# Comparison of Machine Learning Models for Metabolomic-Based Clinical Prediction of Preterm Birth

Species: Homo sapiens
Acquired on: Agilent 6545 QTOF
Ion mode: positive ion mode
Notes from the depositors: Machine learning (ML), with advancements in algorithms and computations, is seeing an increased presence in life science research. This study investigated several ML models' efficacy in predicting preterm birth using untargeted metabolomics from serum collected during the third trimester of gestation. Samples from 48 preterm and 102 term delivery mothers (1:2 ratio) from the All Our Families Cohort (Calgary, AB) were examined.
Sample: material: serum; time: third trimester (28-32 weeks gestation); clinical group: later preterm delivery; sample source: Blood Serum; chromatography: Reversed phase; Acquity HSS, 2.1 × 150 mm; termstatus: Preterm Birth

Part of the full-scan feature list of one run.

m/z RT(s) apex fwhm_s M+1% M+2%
201.073 100 5.0e2 6 - -
214.917 101 3.1e2 3 - -
153.066 102 4.8e2 4 - -
115.075 102 3.9e2 5 - -
239.077 103 3.1e2 8 - -
182.961 103 2.5e2 2 - -
255.083 103 4.7e2 5 - -
67.996 103 4.6e2 9 - -
196.094 103 3.9e2 5 - -
140.951 103 3.8e2 33 - -
188.000 104 3.3e2 3 - -
169.058 104 7.7e2 4 - -
97.991 104 3.6e2 5 - -
210.989 104 2.8e2 2 - -
189.007 104 1.2e3 5 - -
166.018 104 4.0e2 3 - -
184.028 104 3.4e2 4 - -
124.991 105 1.3e3 4 - -
231.084 105 7.7e2 6 - -
210.074 105 4.3e2 6 - -
223.105 105 4.2e2 11 - -
173.031 105 3.1e2 12 - -
181.988 105 3.0e2 4 - -
190.046 105 2.6e2 2 - -
168.063 106 3.1e2 5 - -
152.068 106 5.6e2 9 - -
278.975 106 2.9e2 2 - -
235.034 107 8.8e2 5 - -
253.118 108 4.3e2 7 - -
194.117 108 3.3e2 5 - -
286.042 108 2.7e2 2 - -
103.086 109 3.7e2 3 - -
157.047 109 6.1e2 5 - -
125.069 109 5.2e2 4 - -
187.057 109 4.3e2 5 - -
167.013 109 6.0e2 35 - -
147.052 110 2.5e2 2 - -
122.097 110 4.5e2 15 - -
184.002 110 2.9e2 4 - -
116.017 111 3.2e2 2 - -
130.966 111 4.4e2 30 - -
90.091 111 3.5e2 10 - -
171.020 112 1.0e3 4 - -
204.123 112 7.2e2 5 - -
181.058 112 4.7e2 3 - -
199.976 112 3.0e2 2 - -
247.071 113 1.0e3 6 - -
182.078 113 4.3e2 6 - -
111.968 114 3.1e2 3 - -
142.961 114 3.8e2 25 - -
231.017 115 6.0e2 5 - -
93.010 115 5.4e2 5 - -
167.002 115 5.3e2 3 - -
124.991 115 5.3e2 5 - -
277.058 115 3.6e2 2 - -
113.523 115 1.3e3 5 - -
139.034 115 6.5e2 5 - -
100.076 115 5.0e2 13 - -
88.953 116 3.4e2 5 - -
130.007 116 3.2e2 10 - -
189.013 117 1.1e3 5 - -
67.996 117 4.0e2 8 - -
201.073 117 4.0e2 7 - -
139.007 117 2.7e2 3 - -
183.063 117 3.1e2 4 - -
112.956 118 3.2e2 11 - -
199.058 119 8.0e2 8 - -
111.968 119 2.6e2 3 - -
88.076 119 3.2e2 2 - -
173.030 119 3.1e2 2 - -
269.053 120 2.9e2 3 - -
144.048 120 7.4e2 5 - -
234.133 120 4.0e2 14 - -
184.002 121 3.1e2 3 - -
96.961 121 6.4e2 98 - -
116.976 121 3.1e2 3 - -
198.989 122 3.1e2 6 - -
215.089 122 2.9e2 5 - -
144.992 122 2.8e2 6 - -
198.074 123 1.1e3 4 - -
91.007 123 4.3e2 12 - -
187.094 124 1.0e3 5 - -
88.075 124 2.8e2 2 - -
243.083 124 2.8e2 2 - -
189.043 125 1.0e3 4 - -
227.052 125 3.2e2 4 - -
231.084 126 1.4e3 7 - -
140.952 127 3.6e2 8 - -
305.084 128 3.8e2 3 - -
156.027 128 3.4e2 3 - -
163.034 128 3.4e2 3 - -
101.060 128 5.4e2 4 - -
123.092 128 3.3e2 7 - -
184.003 129 3.6e2 26 - -
116.976 129 2.4e2 5 - -
191.079 129 8.5e2 4 - -
69.495 129 4.4e2 22 - -
198.989 130 2.9e2 3 - -
132.053 130 3.1e2 2 - -
247.128 131 5.4e2 5 - -
